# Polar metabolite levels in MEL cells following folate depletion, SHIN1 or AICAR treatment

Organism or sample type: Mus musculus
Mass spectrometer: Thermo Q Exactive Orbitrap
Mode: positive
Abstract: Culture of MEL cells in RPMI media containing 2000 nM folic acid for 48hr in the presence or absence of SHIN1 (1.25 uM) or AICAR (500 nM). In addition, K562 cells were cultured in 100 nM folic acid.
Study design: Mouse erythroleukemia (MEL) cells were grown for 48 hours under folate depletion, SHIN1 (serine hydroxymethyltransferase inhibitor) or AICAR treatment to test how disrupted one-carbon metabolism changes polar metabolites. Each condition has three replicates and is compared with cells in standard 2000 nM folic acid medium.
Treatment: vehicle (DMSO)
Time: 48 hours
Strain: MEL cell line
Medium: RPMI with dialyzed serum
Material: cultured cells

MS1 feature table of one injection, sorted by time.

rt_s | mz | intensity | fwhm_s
128 | 251.076 | 5.3e5 | 6
128 | 754.573 | 5.2e5 | 13
128 | 221.165 | 4.6e5 | 6
128 | 362.108 | 4.6e5 | 16
128 | 255.061 | 4.6e5 | 6
128 | 436.109 | 4.4e5 | 7
128 | 168.066 | 4.2e5 | 9
128 | 337.155 | 3.8e5 | 10
128 | 465.259 | 3.7e5 | 9
128 | 453.137 | 3.6e5 | 6
128 | 225.124 | 3.5e5 | 9
128 | 285.130 | 3.2e5 | 6
128 | 331.191 | 3.2e5 | 7
128 | 512.336 | 3.2e5 | 10
128 | 271.129 | 3.1e5 | 4
128 | 442.120 | 3.0e5 | 6
128 | 288.108 | 2.9e5 | 4
128 | 257.150 | 2.9e5 | 4
128 | 421.110 | 2.7e5 | 6
128 | 322.077 | 2.7e5 | 4
128 | 344.098 | 2.6e5 | 10
128 | 329.316 | 2.5e5 | 4
128 | 371.228 | 2.5e5 | 7
128 | 472.276 | 5.2e5 | 9
129 | 321.133 | 2.1e6 | 6
129 | 195.040 | 1.2e6 | 9
129 | 225.196 | 1.0e6 | 14
129 | 241.119 | 9.6e5 | 13
129 | 237.061 | 9.5e5 | 6
129 | 182.045 | 9.2e5 | 7
129 | 146.118 | 8.2e5 | 7
129 | 180.102 | 6.6e5 | 9
129 | 206.103 | 6.3e5 | 9
129 | 248.135 | 5.6e5 | 6
129 | 312.071 | 4.1e5 | 10
129 | 355.224 | 3.7e5 | 12
129 | 346.125 | 3.6e5 | 9
129 | 270.170 | 3.4e5 | 9
129 | 360.093 | 3.1e5 | 14
129 | 484.147 | 3.0e5 | 4
129 | 263.077 | 2.7e5 | 6
130 | 343.296 | 1.6e6 | 9
130 | 253.082 | 3.3e5 | 16
131 | 193.144 | 2.0e6 | 7
131 | 259.043 | 1.9e6 | 6
131 | 229.034 | 1.8e6 | 6
131 | 198.040 | 1.5e6 | 12
131 | 294.082 | 1.4e6 | 7
131 | 336.129 | 1.3e6 | 7
131 | 213.124 | 1.2e6 | 13
131 | 704.580 | 1.0e6 | 39
131 | 452.121 | 9.0e5 | 10
131 | 240.050 | 8.8e5 | 9
131 | 266.223 | 8.6e5 | 9
131 | 317.098 | 7.1e5 | 19
131 | 842.662 | 5.8e5 | 27
131 | 194.045 | 5.5e5 | 6
131 | 183.113 | 5.1e5 | 12
131 | 236.067 | 4.7e5 | 6
131 | 303.123 | 4.6e5 | 9
131 | 408.114 | 4.4e5 | 10
131 | 266.173 | 4.4e5 | 7
131 | 310.114 | 4.3e5 | 12
131 | 428.249 | 3.8e5 | 9
131 | 303.155 | 3.6e5 | 4
131 | 312.119 | 3.4e5 | 12
131 | 354.103 | 3.3e5 | 4
131 | 451.125 | 3.2e5 | 6
131 | 534.127 | 3.1e5 | 9
131 | 277.093 | 3.1e5 | 4
131 | 280.239 | 2.9e5 | 6
131 | 345.093 | 2.9e5 | 16
131 | 390.104 | 2.9e5 | 10
131 | 353.135 | 2.6e5 | 6
131 | 272.096 | 2.5e5 | 6
131 | 286.274 | 2.4e5 | 4
131 | 508.131 | 1.9e6 | 7
131 | 491.104 | 1.8e6 | 7
132 | 253.191 | 7.1e5 | 20
132 | 272.259 | 6.4e5 | 13
132 | 146.045 | 5.6e5 | 7
132 | 517.100 | 5.4e5 | 7
132 | 168.029 | 5.2e5 | 12
132 | 508.240 | 5.2e5 | 6
132 | 298.274 | 5.1e5 | 12
132 | 329.098 | 4.8e5 | 14
132 | 327.201 | 4.4e5 | 6
132 | 252.207 | 3.7e5 | 6
132 | 432.311 | 2.8e5 | 6
132 | 298.113 | 2.5e5 | 4
132 | 385.125 | 2.4e5 | 7
132 | 366.104 | 2.3e5 | 4
132 | 256.082 | 1.3e6 | 7
134 | 239.176 | 2.0e6 | 10
134 | 135.102 | 1.9e6 | 6
134 | 169.097 | 1.6e6 | 9
134 | 139.050 | 1.6e6 | 9
134 | 226.082 | 1.4e6 | 12
134 | 132.066 | 1.1e6 | 9
134 | 430.098 | 8.4e5 | 8
134 | 70.029 | 7.7e5 | 7
134 | 274.033 | 7.3e5 | 6
134 | 461.349 | 5.6e5 | 6
134 | 383.130 | 5.5e5 | 4
134 | 91.717 | 5.1e5 | 9
134 | 259.062 | 5.1e5 | 9
134 | 291.071 | 4.8e5 | 6
134 | 271.202 | 4.7e5 | 6
134 | 280.093 | 4.5e5 | 9
134 | 200.092 | 4.4e5 | 7
134 | 156.138 | 3.7e5 | 6
134 | 339.140 | 3.7e5 | 6
134 | 267.098 | 3.4e5 | 4
134 | 367.098 | 3.1e5 | 4
134 | 273.061 | 3.1e5 | 4
134 | 321.093 | 3.0e5 | 4
134 | 316.103 | 2.8e5 | 14
134 | 494.268 | 2.6e5 | 6
134 | 384.223 | 2.6e5 | 6
134 | 453.344 | 2.5e5 | 6
134 | 516.103 | 2.4e5 | 3
134 | 281.134 | 1.5e6 | 6
134 | 286.054 | 4.3e5 | 6
134 | 365.083 | 3.4e5 | 6
134 | 273.254 | 3.1e5 | 9
135 | 114.055 | 2.1e6 | 10
135 | 287.087 | 1.8e6 | 6
135 | 156.066 | 1.7e6 | 9
135 | 271.093 | 1.6e6 | 15
135 | 266.124 | 1.4e6 | 6
135 | 319.114 | 1.4e6 | 9
135 | 102.055 | 1.4e6 | 13
135 | 121.040 | 1.4e6 | 7
135 | 272.124 | 1.3e6 | 5
135 | 144.066 | 1.3e6 | 7
135 | 241.191 | 1.1e6 | 10
135 | 264.072 | 1.1e6 | 7
135 | 253.103 | 1.0e6 | 9
135 | 161.045 | 1.0e6 | 23
135 | 226.071 | 9.6e5 | 9
135 | 303.082 | 8.1e5 | 10
135 | 314.098 | 7.7e5 | 10
135 | 212.165 | 7.5e5 | 6
135 | 785.652 | 7.0e5 | 32
135 | 493.128 | 6.3e5 | 6
135 | 799.670 | 6.0e5 | 38
135 | 316.114 | 6.0e5 | 16
135 | 254.114 | 5.9e5 | 10
135 | 285.072 | 5.8e5 | 4
135 | 365.119 | 5.6e5 | 10
135 | 333.129 | 5.3e5 | 6
135 | 340.124 | 5.0e5 | 10
135 | 374.108 | 4.9e5 | 4
135 | 534.313 | 4.7e5 | 6
135 | 230.102 | 4.4e5 | 7
135 | 316.285 | 4.3e5 | 12
135 | 350.108 | 4.2e5 | 11
135 | 157.061 | 3.9e5 | 6
135 | 512.162 | 3.8e5 | 4
135 | 278.124 | 3.7e5 | 9
135 | 470.132 | 3.7e5 | 4
135 | 286.092 | 3.5e5 | 14
135 | 263.124 | 3.5e5 | 4
135 | 423.130 | 3.4e5 | 6
135 | 254.248 | 3.4e5 | 4
135 | 305.087 | 3.4e5 | 6
135 | 389.119 | 3.3e5 | 7
135 | 314.135 | 3.3e5 | 4
135 | 311.087 | 3.3e5 | 4
135 | 296.134 | 3.2e5 | 7
135 | 368.119 | 3.2e5 | 13
135 | 382.077 | 3.2e5 | 4
135 | 377.119 | 2.9e5 | 4
135 | 265.081 | 2.9e5 | 3
135 | 305.098 | 1.7e6 | 10
135 | 256.093 | 1.2e6 | 10
135 | 304.066 | 8.8e5 | 6
135 | 300.071 | 7.8e5 | 13
135 | 440.121 | 6.9e5 | 5
135 | 306.118 | 6.0e5 | 5
135 | 276.108 | 4.8e5 | 20
135 | 285.061 | 4.7e5 | 7
135 | 290.106 | 4.3e5 | 16
135 | 313.103 | 3.9e5 | 9
135 | 342.130 | 3.8e5 | 7
136 | 216.087 | 1.9e6 | 10
136 | 165.066 | 1.9e6 | 7
136 | 318.130 | 1.8e6 | 6
136 | 276.072 | 1.8e6 | 6
136 | 246.061 | 1.7e6 | 13
136 | 277.103 | 1.6e6 | 17
136 | 424.126 | 1.5e6 | 4
136 | 204.087 | 1.4e6 | 17
136 | 215.055 | 1.4e6 | 12
136 | 301.103 | 1.4e6 | 9
136 | 267.170 | 1.4e6 | 6
136 | 212.056 | 1.4e6 | 20
136 | 300.119 | 1.3e6 | 7
136 | 241.082 | 1.2e6 | 13
136 | 197.045 | 1.2e6 | 10
